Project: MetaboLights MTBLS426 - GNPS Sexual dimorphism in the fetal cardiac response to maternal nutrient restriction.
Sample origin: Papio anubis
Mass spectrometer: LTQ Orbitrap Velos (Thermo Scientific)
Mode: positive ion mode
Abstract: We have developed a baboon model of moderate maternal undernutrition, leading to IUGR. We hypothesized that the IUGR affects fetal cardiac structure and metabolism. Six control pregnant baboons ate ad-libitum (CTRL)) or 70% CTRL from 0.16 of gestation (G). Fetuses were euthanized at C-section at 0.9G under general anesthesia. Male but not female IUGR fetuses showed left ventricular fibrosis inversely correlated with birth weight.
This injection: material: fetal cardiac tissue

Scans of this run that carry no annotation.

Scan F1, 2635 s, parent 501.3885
# tall [above 25% of base peak]
123.0319	170.0216	397.2963	484.4384
# medium [5-25%]
125.0417	297.2804	437.5062
# short [below 5%]
112.0225	113.9431	122.0555	428.3525	445.4346

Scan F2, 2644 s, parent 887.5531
# tall [above 25% of base peak]
626.7084	627.6633
# medium [5-25%]
625.8224	702.6451	870.0295
# short [below 5%]
339.4104	341.2816	344.4168	625.1643	628.3062	869.2877

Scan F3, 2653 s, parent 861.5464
# tall [above 25% of base peak]
601.6104	676.7217	843.6240
# medium [5-25%]
579.5441	581.4536	589.7736	609.7546	643.3843	675.6752	720.8309	763.6855	795.4088	801.6661	802.8004	803.7343	807.9520	825.7939	829.7023

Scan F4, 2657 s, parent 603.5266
# tall [above 25% of base peak]
263.2348	265.2722	266.3163	267.2386	319.2996	320.3028	321.3560	528.6447	529.6245	547.6093	585.5220
# medium [5-25%]
135.0185	149.0451	163.1185	247.2223	248.2953	322.3203	361.3400

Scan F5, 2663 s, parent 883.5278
# tall [above 25% of base peak]
282.9914	601.5445	623.6143
# medium [5-25%]
619.4529	621.5035	641.6434	865.6849
# short [below 5%]
265.0652	339.2593	527.4774	547.3688	603.4914	698.7186	721.6889	739.6707	825.6522

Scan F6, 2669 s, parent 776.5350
# tall [above 25% of base peak]
183.9816	758.6693
# medium [5-25%]
635.6469	658.5701	742.7409
# short [below 5%]
185.0696	399.3489	452.3731	536.4747	617.7240	715.4575	740.5801

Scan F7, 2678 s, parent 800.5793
# tall [above 25% of base peak]
183.9964	782.6924
# medium [5-25%]
659.6495
# short [below 5%]
522.5218	544.4642	617.6667	641.7217	739.8428	740.8522	741.6389	757.6682	764.7233	766.7111	781.8371	783.7064

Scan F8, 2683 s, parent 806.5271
# tall [above 25% of base peak]
625.5672	665.6095	788.6458
# medium [5-25%]
183.9840	748.7050
# short [below 5%]
341.3877	621.6541	647.6220	666.2635	747.6194	763.6600

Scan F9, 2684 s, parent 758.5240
# tall [above 25% of base peak]
535.5804	617.6591
# medium [5-25%]
184.0639	495.5349	520.4604	658.6042	740.7227
# short [below 5%]
264.1524	698.6531	699.6193

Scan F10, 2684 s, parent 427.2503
# tall [above 25% of base peak]
427.2515
# medium [5-25%]
179.0010	194.9960	197.0116	210.9909	229.0015	247.0637	263.0587	265.0744	279.0538	279.0900	281.0691
# short [below 5%]
213.0066	261.0793	277.0743	295.0848	297.0643	347.1525

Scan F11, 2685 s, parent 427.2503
# tall [above 25% of base peak]
178.9654	194.9476	247.0340	261.0418	263.1119	277.0190	279.0705	329.1510	345.1767	347.1848
# medium [5-25%]
164.9795	180.9460	210.9364	265.0689	269.1516	287.3015	363.1438	409.4275

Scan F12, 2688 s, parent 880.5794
# tall [above 25% of base peak]
183.9772	623.6230	695.8367	698.7281	739.7728	779.6452	820.6122	821.7244	822.7150	862.8494
# medium [5-25%]
258.1218	579.9108	590.2357	697.6473	793.6830	794.9142	803.8205	862.2186

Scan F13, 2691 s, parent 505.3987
# tall [above 25% of base peak]
277.2025	428.2623	447.1072	487.5279	488.3790	496.8807
# medium [5-25%]
151.1109	239.2698	351.2709	417.5023	429.3165	431.4081	443.4221	469.5213	470.5379	477.5443	486.6728	489.3273

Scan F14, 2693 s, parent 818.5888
# tall [above 25% of base peak]
784.7621	800.6434
# medium [5-25%]
183.9969	678.6690	718.6508	759.7135	782.7137
# short [below 5%]
550.4698	633.6674	677.6895	786.6111	801.6206	818.5776

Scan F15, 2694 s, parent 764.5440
# tall [above 25% of base peak]
183.9780	375.2816	390.3048	401.3853	623.7047	746.6636
# medium [5-25%]
364.1761	404.4088	498.4400	501.4670	512.5322	524.3803	541.6854	623.0368	624.6109	664.6669	705.6445	721.6789

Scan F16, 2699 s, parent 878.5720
# tall [above 25% of base peak]
577.6884	579.6768	605.7758	791.7086	819.9149	820.7755	860.7590
# medium [5-25%]
575.7300	596.4537	600.1133	604.6398	625.5809	737.8367	792.6432	799.2067	808.0592	818.6953	861.7946

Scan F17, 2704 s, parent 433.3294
# tall [above 25% of base peak]
127.0482	141.0571	148.9958	275.2223	289.1654
# medium [5-25%]
293.2714	307.2943	416.4481
# short [below 5%]
151.1219	273.7013	287.9213	320.9542	323.0188	373.3636	391.3932	403.4470

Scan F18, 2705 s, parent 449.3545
# tall [above 25% of base peak]
85.0529	99.0927	141.0583	142.0643	290.2015	291.1852	308.2826	309.2207
# medium [5-25%]
83.1169	143.1590	150.0840	289.1834	307.2097
# short [below 5%]
149.0352	167.0416	287.9324	313.3275	389.3937

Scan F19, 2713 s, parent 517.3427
# tall [above 25% of base peak]
475.4454
# medium [5-25%]
419.3132	461.3243	474.8223	499.4937

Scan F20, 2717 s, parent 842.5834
# tall [above 25% of base peak]
824.6987
# medium [5-25%]
184.0430	262.3262	392.3681	518.5541	622.5626	657.7913	662.6417	680.7394	701.6739	742.7065	782.6217	783.6291	806.6831	808.7833
# short [below 5%]
625.6903	652.6565	765.6691

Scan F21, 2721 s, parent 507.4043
# tall [above 25% of base peak]
448.4862	489.4435
# medium [5-25%]
155.0774	225.0677	241.1335	243.1979	271.0230	361.4230	391.8707	447.4477	451.6809	490.4799	499.4769
# short [below 5%]
189.0206	197.1220	239.3011	419.3686	466.8376

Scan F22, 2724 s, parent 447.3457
# tall [above 25% of base peak]
85.0715	99.0629	141.0576	289.1095	307.2310
# medium [5-25%]
149.0032
# short [below 5%]
83.0829	166.9977	287.1525

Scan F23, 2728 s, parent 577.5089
# tall [above 25% of base peak]
239.1739	240.2864	263.2755	264.2111	265.2055	319.2549	320.2869	321.3017	503.5624	559.5349	569.1220
# medium [5-25%]
135.0407	163.0325	175.1200	177.1388	245.1999	502.5760	560.4927

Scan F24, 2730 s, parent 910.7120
# tall [above 25% of base peak]
650.6804	725.6844
# medium [5-25%]
454.5292	551.1933	573.0873	625.4891	649.6889	651.8721	801.6199	824.6370	825.8893	850.6645	851.5610	852.6408	874.8380	878.7235	892.8203	893.5211

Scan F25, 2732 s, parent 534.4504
# tall [above 25% of base peak]
456.8977	474.3158	477.5113	516.6733	517.5469
# medium [5-25%]
249.2189	273.9355	313.3324	379.4189	396.7116	420.1225	428.4757	447.2675	458.4158	478.4268	499.5783	504.7237	515.0175

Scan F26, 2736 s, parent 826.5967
# tall [above 25% of base peak]
184.0239	808.7614
# medium [5-25%]
641.6047	685.6639	686.6247	767.6650
# short [below 5%]
558.5943	570.6135	601.5778	627.6509	643.8003	646.6263	739.3845	766.7935	783.6483	794.7766	809.6810	817.8175

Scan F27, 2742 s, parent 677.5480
# tall [above 25% of base peak]
184.0732	185.0769
# medium [5-25%]
186.0776
# short [below 5%]
124.9999

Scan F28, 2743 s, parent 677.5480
# tall [above 25% of base peak]
184.0405	185.0250
# medium [5-25%]
185.9958	659.6474

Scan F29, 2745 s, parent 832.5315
# tall [above 25% of base peak]
439.4357
# medium [5-25%]
304.1998	341.3779	477.5040	485.4302	562.4549	580.4371	626.4958	634.4668	647.7457	691.5790	773.6886	814.7180
# short [below 5%]
183.9928	395.4805	625.6621	637.6544	734.6854

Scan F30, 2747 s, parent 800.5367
# tall [above 25% of base peak]
183.9951	682.5355	782.6656
# medium [5-25%]
617.5529	641.6121	659.6430	741.5458	764.6229	781.6618
# short [below 5%]
341.3736	496.3648	559.4863	601.7010	623.6877	739.6136	740.6436	757.6574	766.6849
